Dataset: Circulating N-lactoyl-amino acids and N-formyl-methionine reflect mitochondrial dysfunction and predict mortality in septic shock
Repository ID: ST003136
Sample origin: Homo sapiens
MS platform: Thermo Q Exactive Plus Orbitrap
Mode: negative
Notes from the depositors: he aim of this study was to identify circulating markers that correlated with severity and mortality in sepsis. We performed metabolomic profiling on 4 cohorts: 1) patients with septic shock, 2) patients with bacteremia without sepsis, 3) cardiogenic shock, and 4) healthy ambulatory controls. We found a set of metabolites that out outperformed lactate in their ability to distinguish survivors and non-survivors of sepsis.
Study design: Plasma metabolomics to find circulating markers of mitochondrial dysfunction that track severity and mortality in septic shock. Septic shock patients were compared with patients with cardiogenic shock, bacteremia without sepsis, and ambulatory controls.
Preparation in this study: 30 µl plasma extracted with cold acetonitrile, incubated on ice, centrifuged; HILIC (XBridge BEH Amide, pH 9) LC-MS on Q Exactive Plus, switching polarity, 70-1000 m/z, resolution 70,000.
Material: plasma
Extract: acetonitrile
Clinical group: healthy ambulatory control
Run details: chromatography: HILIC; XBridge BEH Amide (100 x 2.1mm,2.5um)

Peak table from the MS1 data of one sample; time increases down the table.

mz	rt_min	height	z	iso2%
138.056	2.00	1.0e5	-	-
127.076	2.00	8.8e4	-	-
584.357	2.00	7.7e4	-	-
150.064	2.00	7.4e4	-	-
221.067	2.00	5.6e4	-	-
155.033	2.00	5.1e4	-	-
507.332	2.00	4.8e4	-	-
163.051	2.00	4.4e4	-	-
250.109	2.00	4.3e4	-	-
300.201	2.00	4.0e4	-	-
92.035	2.02	2.5e5	-	-
237.098	2.02	1.1e5	-	-
147.045	2.02	1.0e5	-	-
582.341	2.02	6.0e4	-	-
177.077	2.02	5.9e4	-	-
249.024	2.02	5.0e4	-	-
239.093	2.02	4.7e4	-	-
222.023	2.02	4.2e4	-	-
213.113	2.02	4.1e4	-	-
583.381	2.04	3.3e5	-	-
200.129	2.04	1.7e5	-	-
610.373	2.04	1.3e5	-	-
114.999	2.04	1.2e5	-	-
125.036	2.04	8.3e4	-	-
626.347	2.04	8.1e4	-	-
487.328	2.04	6.1e4	-	-
634.373	2.04	6.1e4	-	-
636.388	2.04	3.8e4	-	-
85.005	2.06	7.3e5	-	-
115.004	2.06	3.6e5	-	-
100.004	2.06	1.8e5	-	-
885.550	2.06	1.1e5	-	-
566.346	2.06	4.1e4	-	-
132.997	2.06	4.0e4	-	-
72.993	2.08	5.4e5	-	-
159.103	2.08	3.9e5	-	-
145.087	2.08	2.2e5	-	-
328.968	2.08	1.3e5	-	-
183.066	2.08	8.3e4	-	-
142.087	2.08	7.1e4	-	-
347.171	2.08	4.5e4	-	-
167.852	2.08	4.3e4	-	-
587.347	2.08	4.0e4	-	-
504.996	2.10	6.7e5	1	87
575.014	2.10	1.8e5	1	24
206.050	2.10	1.0e5	-	-
575.255	2.10	9.2e4	-	-
568.362	2.10	8.5e4	-	-
224.763	2.10	5.2e4	-	-
857.519	2.10	5.0e4	-	-
303.681	2.10	4.4e4	-	-
135.020	2.10	3.6e4	-	-
576.250	2.12	4.0e5	1	-
178.844	2.12	4.0e5	-	-
180.842	2.12	3.9e5	-	-
329.011	2.12	3.0e5	-	-
127.040	2.12	1.8e5	-	-
328.798	2.12	1.6e5	-	-
151.040	2.12	1.5e5	-	-
573.017	2.12	1.4e5	-	-
329.186	2.12	7.9e4	-	-
78.896	2.12	5.7e4	-	-
600.269	2.12	5.5e4	-	-
317.100	2.12	5.2e4	-	-
602.284	2.12	4.6e4	-	-
506.325	2.12	4.5e4	-	-
177.870	2.12	4.3e4	-	-
243.766	2.12	3.7e4	-	-
115.004	2.14	4.9e5	-	-
182.825	2.14	2.2e5	-	-
339.002	2.14	1.3e5	-	-
337.005	2.14	1.2e5	-	-
184.823	2.14	1.0e5	-	-
160.843	2.14	7.5e4	-	-
329.026	2.14	6.9e4	-	-
861.550	2.14	6.4e4	1	-
93.035	2.14	6.0e4	-	-
145.041	2.14	4.3e4	-	-
163.993	2.14	4.1e4	-	-
162.841	2.14	3.7e4	-	-
329.195	2.16	1.2e5	-	-
180.827	2.16	1.2e5	-	-
602.264	2.16	5.6e4	-	-
604.281	2.16	5.5e4	-	-
257.078	2.16	5.1e4	-	-
160.106	2.16	4.7e4	-	-
179.844	2.16	4.4e4	-	-
554.310	2.16	4.3e4	-	-
225.113	2.16	4.0e4	-	-
602.347	2.18	4.4e5	1	-
574.252	2.18	4.0e5	-	-
252.124	2.18	2.2e5	-	-
82.250	2.18	1.1e5	-	-
833.519	2.18	6.9e4	1	-
600.331	2.18	6.8e4	-	-
169.850	2.18	5.9e4	-	-
824.326	2.18	5.1e4	1	-
835.534	2.18	4.9e4	-	-
807.503	2.18	3.7e4	-	-
207.051	2.18	3.7e4	-	-
577.031	2.18	3.7e4	-	-
160.922	2.18	3.7e4	-	-
72.993	2.20	8.6e5	-	-
205.047	2.20	7.8e5	-	-
100.004	2.20	3.8e5	-	-
147.066	2.20	2.3e5	-	-
598.252	2.20	1.3e5	1	106
230.978	2.20	1.1e5	-	-
78.917	2.20	6.9e4	-	-
91.056	2.20	5.8e4	-	-
80.941	2.20	5.4e4	-	-
470.230	2.20	4.5e4	-	-
114.986	2.20	4.3e4	-	-
211.073	2.22	6.9e5	-	-
106.041	2.22	2.1e5	-	-
232.976	2.22	1.1e5	-	-
111.045	2.22	1.1e5	-	-
135.045	2.22	9.2e4	-	-
557.355	2.22	8.7e4	-	-
585.331	2.22	8.6e4	-	-
287.612	2.22	7.3e4	-	-
222.765	2.22	6.0e4	-	-
392.180	2.22	4.8e4	-	-
332.995	2.22	4.1e4	-	-
301.683	2.22	3.8e4	-	-
255.621	2.22	3.7e4	-	-
92.035	2.24	2.6e5	-	-
604.363	2.24	2.4e5	1	-
563.347	2.24	2.2e5	1	-
565.363	2.24	2.1e5	-	-
584.384	2.24	7.1e4	-	-
161.028	2.24	5.7e4	-	-
181.842	2.24	4.9e4	-	-
329.061	2.24	4.4e4	-	-
540.366	2.24	4.3e4	-	-
253.128	2.24	3.9e4	-	-
578.247	2.24	3.8e4	-	-
504.309	2.26	8.9e4	1	-
105.038	2.26	7.1e4	-	-
197.057	2.26	5.6e4	-	-
113.061	2.26	4.6e4	-	-
104.026	2.26	3.8e4	-	-
135.031	2.28	5.9e5	1	-
73.030	2.28	5.9e5	-	-
561.331	2.28	5.0e5	1	-
552.331	2.28	5.0e5	1	-
111.020	2.28	2.6e5	-	-
540.331	2.28	2.3e5	1	-
449.255	2.28	1.7e5	-	-
113.036	2.28	1.2e5	-	-
106.044	2.28	1.2e5	-	-
576.331	2.28	9.3e4	1	-
535.316	2.28	9.0e4	-	-
350.152	2.28	5.1e4	-	-
318.017	2.28	5.1e4	-	-
636.350	2.28	5.0e4	-	-
316.019	2.28	5.0e4	-	-
556.326	2.30	4.4e5	-	-
124.040	2.30	2.1e5	-	-
391.177	2.30	2.0e5	-	-
409.237	2.30	1.0e5	-	-
381.193	2.30	1.0e5	-	-
596.358	2.30	7.5e4	1	-
183.027	2.30	6.1e4	-	-
131.075	2.30	5.0e4	-	-
115.015	2.30	4.5e4	-	-
198.114	2.30	4.3e4	-	-
218.046	2.30	3.9e4	-	-
404.992	2.30	3.7e4	-	-
181.051	2.32	2.8e5	-	-
580.325	2.32	1.7e5	1	-
167.083	2.32	1.3e5	-	-
526.294	2.32	5.7e4	-	-
377.161	2.34	3.4e5	1	-
134.895	2.34	2.3e5	-	-
199.109	2.34	1.1e5	-	-
554.303	2.34	7.1e4	1	-
136.892	2.34	6.1e4	-	-
564.331	2.34	5.6e4	-	-
140.986	2.34	4.8e4	-	-
139.051	2.34	4.5e4	-	-
143.046	2.34	4.0e4	-	-
389.161	2.36	5.8e4	-	-
337.120	2.36	4.2e4	-	-
500.279	2.38	8.0e5	1	-
480.309	2.38	4.3e5	1	6
495.107	2.38	4.0e5	1	30
129.019	2.38	2.9e5	-	-
524.278	2.38	2.3e5	1	-
343.213	2.38	1.4e5	-	-
530.302	2.38	1.3e5	1	29
669.389	2.38	1.0e5	-	-
502.296	2.38	8.9e4	1	-
241.108	2.38	7.9e4	-	-
427.197	2.38	6.5e4	-	-
229.145	2.38	4.7e4	-	-
256.628	2.38	4.3e4	-	-
224.093	2.38	4.2e4	-	-
478.295	2.40	5.2e5	1	-
85.066	2.40	1.2e5	-	-
